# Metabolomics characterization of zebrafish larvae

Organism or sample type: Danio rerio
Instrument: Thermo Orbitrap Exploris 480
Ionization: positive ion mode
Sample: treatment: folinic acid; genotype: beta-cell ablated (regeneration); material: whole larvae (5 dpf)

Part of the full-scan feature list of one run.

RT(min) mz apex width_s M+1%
6.19 447.151 2.8e5 5 36
6.19 262.111 2.5e5 6 -
6.19 363.163 1.8e5 3 -
6.19 342.213 1.7e5 3 -
6.19 298.186 1.6e5 4 -
6.19 232.149 1.5e5 4 -
6.19 341.181 1.4e5 4 -
6.19 335.111 1.2e5 3 -
6.19 286.140 1.2e5 5 -
6.19 328.197 1.2e5 3 -
6.19 646.416 1.2e5 4 51
6.19 291.084 1.0e5 3 -
6.19 238.049 9.9e4 3 -
6.19 204.084 7.3e4 57 -
6.19 330.166 6.8e4 3 -
6.19 366.133 6.6e4 3 -
6.20 275.110 7.0e5 4 -
6.20 226.128 4.5e5 3 -
6.20 360.363 2.8e5 5 24
6.20 392.128 2.5e5 3 -
6.20 254.160 1.7e5 4 -
6.20 289.158 1.5e5 5 -
6.20 194.124 1.4e5 4 -
6.20 243.198 1.3e5 6 -
6.20 239.070 1.2e5 3 -
6.20 240.144 1.2e5 3 -
6.20 284.170 1.2e5 4 -
6.20 258.169 1.0e5 13 -
6.20 644.401 8.7e4 7 -
6.20 90.055 8.3e4 4 -
6.20 329.207 8.2e4 3 -
6.20 247.058 8.1e4 3 -
6.20 188.092 8.0e4 16 -
6.20 355.207 7.7e4 3 -
6.20 311.171 7.6e4 3 -
6.20 485.236 7.4e4 3 -
6.20 191.091 6.9e4 3 -
6.21 405.177 5.7e5 4 23
6.21 262.038 5.5e5 3 -
6.21 156.077 5.2e5 5 -
6.21 216.044 4.4e5 5 -
6.21 330.060 4.1e5 4 -
6.21 344.075 3.8e5 4 -
6.21 154.043 2.7e5 4 -
6.21 172.072 2.4e5 5 -
6.21 302.305 2.4e5 7 27
6.21 182.102 2.3e5 4 -
6.21 364.099 1.8e5 5 -
6.21 328.133 1.7e5 3 -
6.21 302.117 1.5e5 3 -
6.21 176.092 1.5e5 4 -
6.21 346.088 1.4e5 3 -
6.21 127.033 1.3e5 5 -
6.21 289.139 1.3e5 5 -
6.21 416.152 1.2e5 5 -
6.21 370.086 1.1e5 4 -
6.21 86.060 1.1e5 5 -
6.21 252.038 9.1e4 3 -
6.21 219.076 8.2e4 9 -
6.21 258.054 7.7e4 3 -
6.21 365.192 7.2e4 3 -
6.23 159.058 6.0e5 3 -
6.23 377.146 4.0e5 14 20
6.23 187.057 2.8e5 5 -
6.23 704.274 2.4e5 3 -
6.23 330.130 2.2e5 4 -
6.23 489.231 1.8e5 4 -
6.23 205.071 1.7e5 14 -
6.23 399.260 1.6e5 5 -
6.23 165.076 1.5e5 3 -
6.23 330.337 1.4e5 8 -
6.23 292.049 1.2e5 4 -
6.23 301.096 1.1e5 4 -
6.23 88.022 1.1e5 10 -
6.23 203.103 1.0e5 6 -
6.23 372.135 9.5e4 6 -
6.23 310.083 9.5e4 4 -
6.23 362.207 8.4e4 6 -
6.23 266.092 7.7e4 3 -
6.24 302.208 6.5e5 5 21
6.24 399.337 5.0e5 4 35
6.24 379.159 4.2e5 4 23
6.24 304.227 3.2e5 6 -
6.24 192.069 3.1e5 5 -
6.24 457.146 2.9e5 4 21
6.24 312.155 2.1e5 5 -
6.24 281.161 2.1e5 4 -
6.24 219.098 2.1e5 3 -
6.24 284.331 2.0e5 4 -
6.24 227.103 2.0e5 4 -
6.24 416.250 1.9e5 4 -
6.24 508.276 1.6e5 4 -
6.24 275.172 1.4e5 4 -
6.24 346.311 1.3e5 5 -
6.24 182.081 1.2e5 10 -
6.24 182.067 1.2e5 9 -
6.24 398.191 1.1e5 12 -
6.24 372.347 1.1e5 3 -
6.24 158.067 9.4e4 5 -
6.24 153.041 9.4e4 3 -
